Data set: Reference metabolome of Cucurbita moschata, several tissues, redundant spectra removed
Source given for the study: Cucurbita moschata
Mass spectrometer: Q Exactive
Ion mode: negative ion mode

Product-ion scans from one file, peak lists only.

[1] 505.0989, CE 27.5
107.013 0.029, 115.039 0.030, 151.003 0.108, 163.003 0.028, 165.055 0.031, 178.998 0.057, 193.050 0.046, 227.034 0.034, 243.030 0.110, 255.030 0.283, 271.025 0.578, 272.029 0.060, 299.020 0.026, 300.027 1.000, 301.034 0.528, 302.038 0.041, 445.077 0.028, 505.099 0.507

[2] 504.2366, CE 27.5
59.012 0.096, 78.958 0.828, 83.013 0.071, 97.065 0.101, 125.096 0.132, 140.011 0.261, 152.995 0.128, 163.112 0.153, 185.117 0.090, 191.143 0.142, 196.037 0.391, 207.103 0.088, 209.118 0.535, 214.048 0.100, 245.191 0.273, 289.181 0.656, 307.191 0.473, 504.237 1.000

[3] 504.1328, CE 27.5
59.012 0.014, 75.007 0.035, 79.956 0.022, 96.959 1.000, 133.049 0.015, 310.036 0.027

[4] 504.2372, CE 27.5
65.038 0.488, 71.049 0.353, 78.958 0.683, 97.065 0.611, 121.065 0.761, 125.096 0.361, 140.011 0.125, 152.995 0.233, 171.102 0.205, 185.118 0.607, 196.037 0.111, 209.118 0.339, 211.134 0.340, 214.048 0.186, 235.134 1.000, 289.181 0.271, 307.191 0.711, 504.238 0.989

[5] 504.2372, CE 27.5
65.038 0.275, 71.049 0.246, 78.958 0.807, 97.065 0.249, 121.065 0.397, 125.096 0.204, 140.011 0.194, 152.995 0.112, 171.102 0.095, 185.118 0.333, 196.037 0.259, 209.118 0.169, 211.134 0.181, 214.048 0.086, 235.134 0.647, 289.181 0.137, 307.191 0.318, 504.237 1.000

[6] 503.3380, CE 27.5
57.033 0.007, 59.012 0.009, 71.012 0.006, 73.028 0.036, 375.305 0.006, 455.318 0.006, 473.327 0.016, 485.326 0.025, 486.334 0.005, 503.338 1.000

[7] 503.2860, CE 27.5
59.013 1.000, 71.013 0.017, 85.029 0.010, 101.023 0.010, 111.008 0.017, 183.012 0.023, 197.028 0.013, 323.167 0.021, 401.254 0.011

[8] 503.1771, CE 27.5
59.013 0.863, 71.013 0.025, 71.049 0.017, 72.992 0.030, 73.028 0.012, 75.007 0.053, 85.028 0.038, 89.023 0.011, 96.959 0.085, 111.008 0.012, 115.039 0.326, 117.018 0.034, 133.050 0.607, 134.053 0.017, 175.060 1.000, 176.063 0.045, 191.019 0.016, 295.103 0.013

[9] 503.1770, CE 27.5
59.013 0.869, 71.012 0.010, 72.992 0.073, 75.007 0.076, 85.028 0.023, 87.007 0.091, 88.003 0.040, 111.008 0.011, 133.050 1.000, 134.053 0.025, 137.023 0.010, 147.065 0.047

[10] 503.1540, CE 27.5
57.033 0.019, 59.013 0.016, 69.959 0.041, 78.958 0.439, 96.968 0.087, 97.065 0.069, 101.023 0.020, 123.080 0.032, 125.096 0.655, 143.107 0.017, 152.995 0.219, 169.087 0.025, 187.097 0.618, 241.012 0.269, 259.022 0.015, 315.049 0.025, 323.090 0.093, 503.153 1.000

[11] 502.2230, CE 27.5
65.997 0.022, 93.019 0.056, 100.076 0.024, 101.060 0.385, 110.984 0.038, 126.995 0.919, 184.134 1.000, 185.021 0.097, 185.137 0.047, 204.077 0.026, 253.218 0.034, 263.151 0.214, 278.162 0.139, 290.163 0.028, 374.220 0.455, 375.224 0.055, 421.236 0.029, 502.219 0.028

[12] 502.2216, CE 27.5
59.013 0.085, 71.049 0.106, 73.028 0.066, 78.958 0.824, 99.044 0.658, 123.081 0.216, 125.060 0.075, 140.011 0.271, 152.995 0.177, 196.037 0.414, 214.049 0.118, 219.138 0.058, 243.175 0.287, 287.165 0.761, 288.169 0.050, 305.176 1.000, 306.179 0.066, 502.221 0.991

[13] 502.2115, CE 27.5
65.997 0.013, 78.958 0.011, 101.060 0.042, 110.984 0.017, 126.995 1.000, 127.998 0.031, 185.021 0.034, 205.086 0.023, 232.072 0.037, 233.080 0.010, 253.218 0.010, 260.066 0.014, 289.143 0.020, 290.151 0.077, 317.138 0.035, 318.145 0.017, 502.211 0.304

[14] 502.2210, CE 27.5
59.012 0.072, 71.049 0.090, 78.958 0.276, 99.044 0.448, 123.081 0.136, 125.060 0.062, 140.011 0.085, 149.096 0.062, 152.995 0.064, 193.122 0.038, 214.048 0.101, 219.138 0.041, 243.175 0.239, 287.165 0.609, 288.168 0.041, 305.176 1.000, 306.180 0.063, 502.221 0.287

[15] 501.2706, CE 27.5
59.013 1.000, 60.016 0.013, 71.012 0.078, 73.028 0.049, 83.013 0.021, 85.028 0.020, 89.023 0.065, 99.008 0.010, 101.023 0.080, 113.023 0.051, 119.034 0.033, 131.034 0.010, 143.034 0.015, 149.045 0.014, 161.045 0.029, 179.055 0.035, 381.226 0.012, 399.239 0.039

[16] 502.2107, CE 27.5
59.012 0.031, 65.997 0.026, 93.020 0.040, 101.060 0.046, 113.060 1.000, 114.063 0.026, 124.076 0.028, 126.995 0.303, 153.066 0.025, 166.098 0.634, 167.101 0.026, 182.093 0.219, 184.133 0.079, 234.069 0.138, 260.142 0.016, 275.152 0.024, 278.150 0.137, 361.134 0.021

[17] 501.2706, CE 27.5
59.013 1.000, 60.016 0.014

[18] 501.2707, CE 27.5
59.013 1.000, 60.016 0.011, 245.093 0.023

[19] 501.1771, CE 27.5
57.033 0.030, 59.012 0.131, 71.013 0.036, 78.958 0.088, 96.959 0.033, 99.044 0.051, 101.023 0.041, 112.047 0.030, 113.024 0.028, 119.034 0.029, 121.028 1.000, 122.032 0.033, 125.023 0.030, 131.049 0.025, 279.102 0.154, 297.113 0.613, 298.116 0.053, 314.360 0.026

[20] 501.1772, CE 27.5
59.013 1.000, 71.013 0.550, 73.028 0.548, 78.958 0.176, 83.013 0.105, 85.028 0.120, 89.023 0.114, 101.023 0.421, 113.023 0.117, 131.050 0.258, 134.036 0.102, 145.029 0.110, 149.060 0.096, 161.045 0.100, 193.050 0.160, 203.082 0.140, 279.102 0.438, 501.175 0.093

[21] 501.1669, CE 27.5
59.013 1.000, 71.013 0.022, 74.023 0.034, 85.028 0.011, 89.023 0.016, 101.023 0.013, 111.008 0.030, 116.034 0.013, 116.049 0.013, 203.082 0.033, 222.092 0.022, 245.093 0.126, 246.096 0.010, 351.135 0.014

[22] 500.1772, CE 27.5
59.012 0.024, 71.013 0.019, 72.992 0.046, 75.007 0.058, 78.958 0.027, 85.028 0.099, 96.959 0.111, 96.969 0.043, 98.024 1.000, 98.955 0.018, 99.019 0.019, 99.027 0.018, 111.008 0.017, 133.050 0.373, 134.053 0.020, 172.061 0.017, 191.019 0.040, 209.030 0.096

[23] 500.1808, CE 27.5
59.013 0.350, 68.024 1.000, 71.013 0.479, 73.028 0.127, 83.013 0.070, 85.028 0.259, 87.007 0.047, 89.023 0.202, 99.007 0.054, 101.023 0.330, 113.023 0.180, 119.034 0.070, 161.045 0.271, 221.074 0.064, 277.129 0.226, 413.138 0.114, 431.148 0.306, 500.180 0.108

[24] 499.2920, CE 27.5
59.013 0.538, 71.013 0.318, 72.992 0.029, 73.028 0.235, 83.013 0.058, 85.028 0.072, 87.007 0.050, 89.023 0.071, 101.023 0.196, 113.023 0.086, 152.995 0.041, 223.170 0.047, 277.217 0.146, 295.228 0.073, 439.270 0.156, 457.280 0.334, 458.281 0.042, 499.292 1.000

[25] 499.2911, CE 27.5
56.987 0.348, 59.012 0.865, 78.958 0.957, 152.995 0.939, 242.932 0.389, 255.232 0.465, 256.237 0.387, 277.216 1.000, 291.232 0.988

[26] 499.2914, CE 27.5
58.005 0.041, 59.013 1.000, 71.013 0.749, 72.992 0.069, 83.012 0.046, 85.028 0.202, 87.007 0.040, 89.023 0.802, 95.013 0.038, 101.023 0.458, 111.008 0.095, 113.023 0.309, 119.034 0.379, 131.034 0.040, 143.034 0.071, 161.045 0.075, 179.055 0.141, 499.296 0.117

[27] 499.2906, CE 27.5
59.013 1.000, 68.024 0.085, 71.012 0.119, 78.958 0.123, 83.049 0.069, 113.024 0.114, 183.011 0.128, 197.028 0.373, 254.296 0.067, 277.217 0.835, 278.222 0.094, 291.233 0.164, 292.234 0.070, 297.227 0.074, 325.184 0.976, 326.188 0.153, 391.942 0.077

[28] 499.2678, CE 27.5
59.012 0.943, 68.024 0.010, 78.958 0.288, 96.968 0.029, 143.045 0.012, 152.995 0.550, 153.998 0.010, 171.006 0.041, 197.026 0.020, 209.118 0.013, 227.032 0.115, 245.043 0.080, 271.228 1.000, 272.231 0.105, 311.168 0.014, 325.183 0.036, 499.267 0.816

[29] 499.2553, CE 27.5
57.033 0.045, 59.013 0.027, 71.013 1.000, 72.992 0.253, 78.958 0.026, 85.028 0.033, 87.008 0.020, 99.044 0.022, 115.003 0.159, 152.995 0.040, 171.102 0.019, 191.020 0.026, 193.065 0.191, 251.165 0.022, 291.196 0.077, 309.207 0.190, 481.244 0.149, 499.252 0.109

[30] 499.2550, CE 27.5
59.012 0.010, 71.013 1.000, 72.016 0.011, 72.992 0.136, 91.039 0.026, 115.003 0.132, 133.014 0.013, 152.995 0.010, 223.170 0.030, 233.154 0.024, 251.165 0.209, 251.190 0.012, 291.196 0.030, 309.207 0.156, 325.202 0.060, 383.245 0.014, 481.244 0.058, 499.254 0.046
